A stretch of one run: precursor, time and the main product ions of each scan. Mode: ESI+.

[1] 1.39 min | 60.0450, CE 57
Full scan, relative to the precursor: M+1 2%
peakList <- data.frame(mz_values = c(60.0450, 60.0814),
  intensity_values = c(999, 25))

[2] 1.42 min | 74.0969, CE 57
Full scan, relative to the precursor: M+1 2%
peakList <- data.frame(mz_values = c(56.0500, 57.0340, 57.0705, 58.0658, 59.0736, 74.0970),
  intensity_values = c(20, 8, 33, 38, 21, 999))

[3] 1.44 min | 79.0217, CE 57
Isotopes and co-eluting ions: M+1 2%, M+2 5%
peakList <- data.frame(mz_values = c(61.0112, 62.0191, 62.9905, 63.9983, 79.0217),
  intensity_values = c(239, 72, 38, 999, 954))

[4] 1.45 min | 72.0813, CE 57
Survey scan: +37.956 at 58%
peakList <- data.frame(mz_values = c(53.0393, 55.0549, 56.0501, 57.0579, 72.0813),
  intensity_values = c(44, 999, 105, 413, 710))

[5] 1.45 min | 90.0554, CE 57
peakList <- data.frame(mz_values = c(68.1189),
  intensity_values = c(999))

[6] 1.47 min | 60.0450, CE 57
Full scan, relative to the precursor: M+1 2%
peakList <- data.frame(mz_values = c(60.0450, 60.0814),
  intensity_values = c(999, 29))

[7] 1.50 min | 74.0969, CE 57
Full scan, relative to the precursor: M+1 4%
peakList <- data.frame(mz_values = c(56.0502, 57.0705, 58.0658, 59.0735, 74.0970),
  intensity_values = c(17, 20, 106, 76, 999))

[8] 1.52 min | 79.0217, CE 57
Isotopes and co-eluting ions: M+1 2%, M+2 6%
peakList <- data.frame(mz_values = c(61.0113, 62.0191, 62.9906, 63.9983, 79.0217),
  intensity_values = c(230, 77, 36, 999, 891))

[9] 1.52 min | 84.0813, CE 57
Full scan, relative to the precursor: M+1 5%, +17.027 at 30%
peakList <- data.frame(mz_values = c(55.0549, 56.0502, 67.0548, 82.0657, 84.0813),
  intensity_values = c(13, 96, 34, 40, 999))

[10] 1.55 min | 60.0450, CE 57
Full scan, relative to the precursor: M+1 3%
peakList <- data.frame(mz_values = c(60.0450, 60.0814),
  intensity_values = c(999, 29))

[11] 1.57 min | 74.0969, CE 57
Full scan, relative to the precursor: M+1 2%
peakList <- data.frame(mz_values = c(56.0502, 57.0341, 57.0705, 58.0657, 59.0736, 74.0970),
  intensity_values = c(20, 9, 22, 21, 11, 999))

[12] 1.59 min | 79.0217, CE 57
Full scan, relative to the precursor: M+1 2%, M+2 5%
peakList <- data.frame(mz_values = c(61.0112, 62.0190, 62.9905, 63.9983, 79.0217),
  intensity_values = c(228, 71, 34, 999, 921))

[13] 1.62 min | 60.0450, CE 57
peakList <- data.frame(mz_values = c(60.0450, 60.0676, 60.0814),
  intensity_values = c(999, 7, 17))

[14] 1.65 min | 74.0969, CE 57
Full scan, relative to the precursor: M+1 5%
peakList <- data.frame(mz_values = c(56.0502, 57.0341, 57.0705, 74.0970),
  intensity_values = c(24, 11, 102, 999))

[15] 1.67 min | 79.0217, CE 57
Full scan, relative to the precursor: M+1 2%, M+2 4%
peakList <- data.frame(mz_values = c(61.0112, 62.0191, 62.9905, 63.9983, 79.0217),
  intensity_values = c(234, 66, 42, 999, 927))

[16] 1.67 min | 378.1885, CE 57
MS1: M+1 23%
peakList <- data.frame(mz_values = c(119.0353, 136.0620, 137.0454, 350.0446),
  intensity_values = c(65, 999, 50, 37))

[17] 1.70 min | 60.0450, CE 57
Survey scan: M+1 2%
peakList <- data.frame(mz_values = c(60.0450, 60.0814),
  intensity_values = c(999, 262))

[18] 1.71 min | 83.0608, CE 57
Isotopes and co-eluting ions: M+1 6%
peakList <- data.frame(mz_values = c(55.0548, 56.0501, 83.0609),
  intensity_values = c(14, 101, 999))

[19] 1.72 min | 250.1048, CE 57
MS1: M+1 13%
peakList <- data.frame(mz_values = c(114.0665, 207.9919),
  intensity_values = c(999, 37))

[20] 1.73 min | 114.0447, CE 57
peakList <- data.frame(mz_values = c(72.0449, 86.0717, 104.0821),
  intensity_values = c(159, 999, 133))

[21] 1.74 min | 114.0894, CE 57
peakList <- data.frame(mz_values = c(72.0450, 86.0717, 104.0821, 114.0906),
  intensity_values = c(197, 999, 146, 71))

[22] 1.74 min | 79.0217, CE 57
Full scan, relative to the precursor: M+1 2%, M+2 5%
peakList <- data.frame(mz_values = c(61.0112, 62.0190, 62.9905, 63.9983, 79.0217),
  intensity_values = c(239, 75, 38, 999, 955))

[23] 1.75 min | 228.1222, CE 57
peakList <- data.frame(mz_values = c(86.0715, 114.0665, 115.0704),
  intensity_values = c(28, 999, 749))

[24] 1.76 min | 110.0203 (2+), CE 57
peakList <- data.frame(mz_values = c(71.1887, 72.7749, 74.3930, 87.0045, 96.0095, 113.9636, 130.7559, 131.9738, 186.8648),
  intensity_values = c(124, 128, 120, 999, 146, 406, 128, 200, 129))

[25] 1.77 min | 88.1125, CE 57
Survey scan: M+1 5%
peakList <- data.frame(mz_values = c(57.0454, 60.0814, 66.0548, 70.0657, 88.1125),
  intensity_values = c(40, 46, 19, 51, 999))

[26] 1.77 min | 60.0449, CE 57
peakList <- data.frame(mz_values = c(60.0450, 60.0643, 60.0813),
  intensity_values = c(999, 162, 81))

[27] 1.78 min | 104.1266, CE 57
peakList <- data.frame(mz_values = c(58.0657, 59.0736, 60.0814, 104.1283),
  intensity_values = c(202, 45, 999, 22))

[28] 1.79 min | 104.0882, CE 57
peakList <- data.frame(mz_values = c(58.0658, 59.0737, 60.0814),
  intensity_values = c(211, 33, 999))

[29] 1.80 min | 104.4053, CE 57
peakList <- data.frame(mz_values = c(58.0657, 59.0735, 60.0814),
  intensity_values = c(227, 48, 999))

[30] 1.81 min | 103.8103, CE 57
peakList <- data.frame(mz_values = c(58.0657, 59.0736, 60.0814),
  intensity_values = c(230, 48, 999))

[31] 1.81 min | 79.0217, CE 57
peakList <- data.frame(mz_values = c(61.0112, 62.0191, 62.9905, 63.9983, 79.0217),
  intensity_values = c(226, 74, 37, 999, 897))

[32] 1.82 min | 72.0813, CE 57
peakList <- data.frame(mz_values = c(53.0392, 55.0548, 56.0501, 57.0579, 72.0813),
  intensity_values = c(6, 147, 13, 57, 999))

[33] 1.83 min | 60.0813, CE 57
peakList <- data.frame(mz_values = c(60.0450, 60.0643, 60.0813),
  intensity_values = c(999, 147, 271))

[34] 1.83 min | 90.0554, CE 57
peakList <- data.frame(mz_values = c(68.9015, 72.0812, 87.0049),
  intensity_values = c(328, 999, 345))

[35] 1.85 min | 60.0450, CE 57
peakList <- data.frame(mz_values = c(60.0450, 60.0643, 60.0814),
  intensity_values = c(999, 286, 139))

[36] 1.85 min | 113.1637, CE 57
peakList <- data.frame(mz_values = c(70.0658, 73.9253),
  intensity_values = c(999, 568))

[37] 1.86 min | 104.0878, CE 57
peakList <- data.frame(mz_values = c(58.0657, 59.0736, 60.0813),
  intensity_values = c(225, 44, 999))

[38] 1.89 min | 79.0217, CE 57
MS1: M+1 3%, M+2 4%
peakList <- data.frame(mz_values = c(61.0112, 62.0191, 62.9905, 63.9983, 79.0217),
  intensity_values = c(228, 71, 34, 999, 964))

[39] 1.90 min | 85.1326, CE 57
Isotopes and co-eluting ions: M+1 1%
peakList <- data.frame(mz_values = c(62.0881, 68.0501),
  intensity_values = c(935, 999))

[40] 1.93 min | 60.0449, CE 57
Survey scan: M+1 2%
peakList <- data.frame(mz_values = c(60.0450, 60.0582, 60.0643),
  intensity_values = c(999, 190, 563))

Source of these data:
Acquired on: Thermo Q Exactive HF hybrid Orbitrap
Sample: dose: 20 µM; treatment: Tolterodinetartrate; medium: Brain Heart Infusion; run type: medium control; material: bacterial growth medium; chromatography: HILIC; ACQUITY UPLC BEH Amide (150 x 2.1mm,1.7um)
Title: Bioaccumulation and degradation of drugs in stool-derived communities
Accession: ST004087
